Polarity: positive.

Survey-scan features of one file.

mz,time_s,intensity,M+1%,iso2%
537.898,1022,1.3e1,-,-
593.401,1023,3.9e1,-,-
659.623,1023,2.7e1,-,-
585.497,1023,2.4e1,-,-
240.235,1023,2.1e1,-,-
282.281,1023,1.8e1,-,-
136.027,1023,1.2e1,-,-
1027.554,1023,5.4e1,-,-
303.305,1023,4.3e1,-,-
589.545,1023,3.3e1,-,-
600.533,1023,3.2e1,-,-
669.599,1023,2.4e1,-,-
257.136,1023,1.2e1,-,-
273.165,1024,4.6e1,-,-
374.297,1024,3.5e1,-,-
563.516,1024,3.0e1,-,-
471.330,1024,2.8e1,-,-
587.523,1024,2.7e1,-,-
625.529,1024,2.4e1,-,-
103.959,1024,1.7e1,-,-
649.643,1024,5.2e1,-,-
571.488,1024,3.4e1,-,-
485.355,1024,1.3e1,-,-
674.643,1025,5.4e1,-,-
182.188,1025,3.2e1,-,-
1066.575,1025,1.9e1,-,-
768.733,1025,1.4e1,-,-
706.699,1025,5.1e1,-,-
894.492,1025,3.3e1,-,-
1028.538,1025,2.6e1,-,-
654.689,1025,2.4e1,-,-
102.093,1025,2.1e1,-,-
498.888,1025,2.1e1,-,-
802.803,1025,1.8e1,-,-
450.374,1025,1.7e1,-,-
754.704,1025,1.7e1,-,-
400.313,1025,1.3e1,-,-
522.492,1026,5.7e1,-,-
690.682,1026,5.5e1,-,-
704.685,1026,5.1e1,-,-
567.554,1026,4.2e1,-,-
553.551,1026,3.9e1,-,-
549.509,1026,3.4e1,-,-
626.645,1026,2.8e1,-,-
511.501,1026,2.6e1,-,-
527.518,1026,2.5e1,-,-
584.500,1026,2.3e1,-,-
645.610,1026,4.3e1,-,-
853.449,1026,4.0e1,-,-
597.608,1026,3.7e1,-,-
569.579,1026,3.5e1,-,-
520.482,1026,3.4e1,-,-
639.657,1026,3.2e1,-,-
572.510,1026,2.9e1,-,-
700.677,1026,2.6e1,-,-
112.085,1026,2.1e1,-,-
536.512,1027,5.5e1,-,-
589.544,1027,5.2e1,-,-
273.168,1027,4.9e1,-,-
548.511,1027,4.7e1,-,-
510.500,1027,4.5e1,-,-
686.642,1027,4.0e1,-,-
684.636,1027,3.7e1,-,-
482.454,1027,2.8e1,-,-
525.511,1027,2.8e1,-,-
215.123,1027,2.8e1,-,-
683.620,1027,2.2e1,-,-
1001.494,1027,1.6e1,-,-
493.446,1027,1.4e1,-,-
631.591,1027,4.8e1,-,-
656.601,1027,4.7e1,-,-
577.542,1027,4.6e1,-,-
698.661,1027,4.5e1,-,-
677.651,1027,4.3e1,-,-
623.623,1027,4.1e1,-,-
670.624,1027,3.9e1,-,-
215.128,1027,3.0e1,-,-
559.484,1027,2.7e1,-,-
748.746,1027,2.4e1,-,-
505.435,1027,1.4e1,-,-
694.682,1028,4.7e1,-,-
587.518,1028,4.5e1,-,-
720.710,1028,4.0e1,-,-
512.515,1028,3.9e1,-,-
641.576,1028,3.8e1,-,-
731.716,1028,3.4e1,-,-
717.679,1028,2.7e1,-,-
537.906,1028,2.5e1,-,-
496.478,1028,2.5e1,-,-
854.456,1028,2.5e1,-,-
326.879,1028,2.4e1,-,-
393.297,1028,2.2e1,-,-
466.428,1028,1.9e1,-,-
543.454,1028,1.7e1,-,-
977.773,1028,1.5e1,-,-
103.959,1028,1.1e1,-,-
581.575,1028,4.9e1,-,-
859.610,1028,4.8e1,-,-
561.501,1028,3.4e1,-,-
742.709,1028,3.0e1,-,-
685.628,1028,3.0e1,-,-
547.489,1028,2.3e1,-,-
634.863,1028,2.0e1,-,-
385.294,1028,1.3e1,-,-
603.563,1029,5.5e1,-,-
551.532,1029,4.1e1,-,-
586.523,1029,3.8e1,-,-
744.706,1029,3.6e1,-,-
679.697,1029,3.1e1,-,-
544.479,1029,2.7e1,-,-
653.674,1029,2.7e1,-,-
444.341,1029,2.4e1,-,-
485.348,1029,1.6e1,-,-
527.421,1029,1.4e1,-,-
591.559,1029,5.2e1,-,-
656.613,1029,4.9e1,-,-
633.594,1029,4.9e1,-,-
708.715,1029,4.9e1,-,-
565.547,1029,4.5e1,-,-
539.529,1029,3.5e1,-,-
573.513,1029,3.3e1,-,-
498.501,1029,3.0e1,-,-
217.103,1029,2.2e1,-,-
197.975,1029,2.1e1,-,-
774.767,1029,1.7e1,-,-
666.674,1030,4.9e1,-,-
637.646,1030,4.6e1,-,-
600.541,1030,3.9e1,-,-
304.975,1030,3.6e1,-,-
102.088,1030,2.3e1,-,-
870.764,1030,2.2e1,-,-
112.087,1030,1.8e1,-,-
436.356,1030,1.3e1,-,-
657.602,1030,4.0e1,-,-
730.705,1030,3.0e1,-,-
687.652,1030,2.9e1,-,-
717.694,1030,2.6e1,-,-
802.797,1030,2.5e1,-,-
599.627,1030,2.0e1,-,-
533.484,1030,2.0e1,-,-
791.536,1030,2.0e1,-,-
259.153,1030,1.7e1,-,-
584.493,1030,1.7e1,-,-
548.517,1031,5.1e1,-,-
563.527,1031,4.6e1,-,-
601.537,1031,4.1e1,-,-
811.493,1031,3.8e1,-,-
570.595,1031,3.2e1,-,-
532.491,1031,2.7e1,-,-
484.475,1031,2.0e1,-,-
508.938,1031,1.9e1,-,-
588.542,1031,5.7e1,-,-
663.655,1031,4.9e1,-,-
591.552,1031,4.7e1,-,-
732.715,1031,4.5e1,-,-
684.640,1031,3.9e1,-,-
498.901,1031,2.6e1,-,-
547.503,1031,2.5e1,-,-
767.743,1031,1.4e1,-,-
675.642,1032,4.8e1,-,-
560.509,1032,4.6e1,-,-
584.595,1032,4.4e1,-,-
531.384,1032,4.4e1,-,-
229.142,1032,3.9e1,-,-
525.512,1032,2.8e1,-,-
754.698,1032,2.6e1,-,-
747.733,1032,1.9e1,-,-
513.526,1032,1.5e1,-,-
562.526,1032,5.8e1,-,-
430.913,1032,5.7e1,-,-
716.691,1032,4.1e1,-,-
508.484,1032,3.8e1,-,-
598.623,1032,2.9e1,-,-
701.666,1032,2.5e1,-,-
748.721,1032,2.5e1,-,-
186.151,1032,2.3e1,-,-
500.513,1032,1.7e1,-,-
524.513,1033,5.1e1,-,-
661.642,1033,4.4e1,-,-
355.284,1033,4.2e1,-,-
643.576,1033,3.7e1,-,-
726.680,1033,3.3e1,-,-
546.502,1033,3.2e1,-,-
860.613,1033,3.2e1,-,-
612.641,1033,3.1e1,-,-
613.536,1033,3.0e1,-,-
712.656,1033,2.9e1,-,-
530.461,1033,2.7e1,-,-
182.188,1033,2.6e1,-,-
103.957,1033,2.0e1,-,-
365.893,1033,1.8e1,-,-
275.165,1033,1.2e1,-,-
656.598,1034,5.6e1,-,-
420.326,1034,5.1e1,-,-
801.553,1034,4.8e1,-,-
368.388,1034,4.6e1,-,-
673.635,1034,4.1e1,-,-
698.643,1034,3.3e1,-,-
699.655,1034,3.1e1,-,-
496.484,1034,3.0e1,-,-
537.916,1034,2.2e1,-,-
519.461,1034,2.1e1,-,-
832.554,1034,1.0e1,-,-
574.534,1034,5.0e1,-,-
575.414,1034,3.6e1,-,-
514.526,1034,2.6e1,-,-
735.731,1034,2.1e1,-,-
440.950,1034,1.2e1,-,-
959.576,1035,5.4e1,58,-
631.594,1035,5.2e1,-,-
355.279,1035,4.9e1,-,-
523.488,1035,4.2e1,-,-
560.516,1035,4.0e1,-,-
539.531,1035,3.3e1,-,-
566.884,1035,3.1e1,-,-
102.091,1035,2.6e1,-,-
741.858,1035,1.5e1,-,-
649.628,1035,4.9e1,-,-
693.690,1035,3.7e1,-,-
681.615,1035,3.7e1,-,-
639.655,1035,3.7e1,-,-
444.343,1035,2.4e1,-,-
571.474,1035,2.3e1,-,-
645.591,1036,5.4e1,-,-
579.553,1036,4.9e1,-,-
742.495,1036,4.7e1,-,-
549.507,1036,4.4e1,-,-
625.640,1036,4.3e1,-,-
537.510,1036,4.1e1,-,-
512.508,1036,3.8e1,-,-
724.673,1036,3.2e1,-,-
746.732,1036,2.9e1,-,-
530.839,1036,2.8e1,-,-
504.443,1036,1.4e1,-,-
833.636,1036,1.3e1,-,-
487.360,1036,5.0e1,-,-
469.924,1036,4.7e1,-,-
663.663,1036,4.5e1,-,-
420.319,1036,4.1e1,-,-
506.458,1036,2.6e1,-,-
774.738,1036,2.4e1,-,-
129.988,1037,5.1e1,-,-
657.591,1037,4.3e1,-,-
623.415,1037,3.2e1,-,-
326.877,1037,2.7e1,-,-
688.471,1037,1.5e1,-,-
493.455,1037,1.1e1,-,-
273.164,1037,5.3e1,-,-
623.619,1037,5.2e1,-,-
661.630,1037,4.5e1,-,-
697.632,1037,3.7e1,-,-
710.656,1037,3.3e1,-,-
518.471,1037,2.4e1,-,-
511.506,1037,2.4e1,-,-
427.299,1037,2.2e1,-,-
480.445,1037,2.1e1,-,-
393.293,1037,1.5e1,-,-
498.906,1038,3.2e1,-,-
710.527,1038,2.4e1,-,-
494.469,1038,2.2e1,-,-
673.880,1038,2.0e1,-,-
822.546,1038,5.4e1,-,-
615.560,1038,3.9e1,-,-
766.556,1038,3.9e1,-,-
659.622,1038,3.5e1,-,-
587.512,1038,3.4e1,-,-
712.669,1038,3.2e1,-,-
215.123,1038,3.2e1,-,-
573.502,1038,3.1e1,-,-
526.422,1038,2.3e1,-,-
666.807,1038,1.9e1,-,-
356.290,1038,1.6e1,-,-
562.533,1039,5.6e1,-,-
526.529,1039,4.5e1,-,-
664.467,1039,4.0e1,-,-
671.616,1039,4.0e1,-,-
547.494,1039,3.0e1,-,-
558.509,1039,2.9e1,-,-
570.465,1039,1.9e1,-,-
500.505,1039,1.8e1,-,-
484.479,1039,1.7e1,-,-
504.454,1039,1.3e1,-,-
670.614,1039,4.9e1,-,-
722.657,1039,3.7e1,-,-
565.537,1040,5.0e1,-,-
643.588,1040,4.7e1,-,-
546.502,1040,3.8e1,-,-
559.496,1040,2.7e1,-,-
531.461,1040,2.2e1,-,-
748.761,1040,1.9e1,-,-
136.024,1040,1.2e1,-,-
548.507,1040,5.0e1,-,-
642.586,1040,4.6e1,-,-
659.608,1040,4.2e1,-,-
684.642,1040,3.8e1,-,-
102.128,1040,3.3e1,-,-
471.328,1040,2.8e1,-,-
742.694,1040,2.2e1,-,-
513.522,1040,1.9e1,-,-
690.683,1041,5.5e1,-,-
702.674,1041,4.9e1,-,-
600.545,1041,4.5e1,-,-
531.395,1041,4.4e1,-,-
801.545,1041,3.6e1,-,-
556.571,1041,3.4e1,-,-
731.684,1041,3.2e1,-,-
655.575,1041,3.2e1,-,-
571.498,1041,3.0e1,-,-
497.479,1041,2.5e1,-,-
1021.643,1041,2.3e1,-,-
273.169,1041,5.4e1,-,-
611.619,1041,4.6e1,-,-
645.608,1041,4.5e1,-,-
526.532,1041,4.5e1,-,-
362.921,1042,4.7e1,-,-
675.657,1042,4.1e1,-,-
535.485,1042,3.5e1,-,-
506.470,1042,2.7e1,-,-
736.714,1042,2.5e1,-,-
639.538,1042,2.0e1,-,-
170.099,1042,1.4e1,-,-
577.543,1042,5.5e1,-,-
534.500,1042,5.0e1,-,-
628.577,1042,5.0e1,-,-
597.618,1042,3.9e1,-,-
304.976,1042,3.7e1,-,-
641.577,1042,3.4e1,-,-
182.191,1042,3.3e1,-,-
573.511,1042,3.0e1,-,-
823.553,1042,2.7e1,-,-
699.659,1042,2.4e1,-,-
557.489,1042,1.9e1,-,-
489.405,1042,1.8e1,-,-
359.232,1042,1.4e1,-,-
759.649,1042,1.3e1,-,-
537.507,1043,3.4e1,-,-
773.791,1043,2.6e1,-,-
870.761,1043,1.8e1,-,-
532.483,1043,4.1e1,-,-
186.149,1043,2.3e1,-,-
338.342,1044,5.3e1,-,-
682.627,1044,4.4e1,-,-
698.653,1044,3.5e1,-,-
605.895,1044,2.9e1,-,-
541.548,1044,2.9e1,-,-
649.640,1044,4.8e1,-,-
651.635,1044,4.8e1,-,-
614.561,1044,4.6e1,-,-
144.987,1044,4.6e1,-,-
689.666,1044,4.3e1,-,-
696.646,1044,3.9e1,-,-
546.496,1044,3.6e1,-,-
694.723,1044,3.6e1,-,-
673.631,1044,3.4e1,-,-
487.358,1044,3.3e1,-,-
639.666,1044,2.6e1,-,-
521.479,1044,2.3e1,-,-
597.499,1044,2.0e1,-,-
684.205,1045,3.5e1,-,-
542.565,1045,3.5e1,-,-
535.497,1045,3.1e1,-,-
731.716,1045,2.9e1,-,-
523.491,1045,2.6e1,-,-
506.463,1045,2.5e1,-,-
531.387,1045,2.5e1,-,-
530.834,1045,2.1e1,-,-
560.508,1045,4.6e1,-,-
549.516,1045,3.9e1,-,-
613.545,1045,3.6e1,-,-
686.203,1045,3.1e1,-,-
511.495,1045,2.7e1,-,-
702.859,1045,2.7e1,-,-
259.149,1045,1.6e1,-,-
574.525,1046,5.8e1,-,-
548.512,1046,5.7e1,-,-
577.540,1046,5.3e1,-,-
643.590,1046,4.7e1,-,-
629.562,1046,4.6e1,-,-
561.510,1046,3.3e1,-,-
698.220,1046,3.2e1,-,-
1022.639,1046,3.1e1,-,-
634.886,1046,3.0e1,-,-
533.479,1046,2.8e1,-,-
741.861,1046,1.9e1,-,-
490.431,1046,1.5e1,-,-
977.767,1046,1.4e1,-,-
516.440,1046,1.4e1,-,-
536.520,1046,5.0e1,-,-
567.568,1046,4.5e1,-,-
686.649,1046,4.3e1,-,-
565.551,1046,4.2e1,-,-
570.478,1046,2.9e1,-,-
802.777,1046,2.5e1,-,-
764.525,1046,2.1e1,-,-
766.724,1046,2.1e1,-,-
609.618,1047,5.8e1,-,-
692.697,1047,5.7e1,-,-
672.636,1047,5.2e1,-,-
553.550,1047,4.9e1,-,-
661.625,1047,4.7e1,-,-
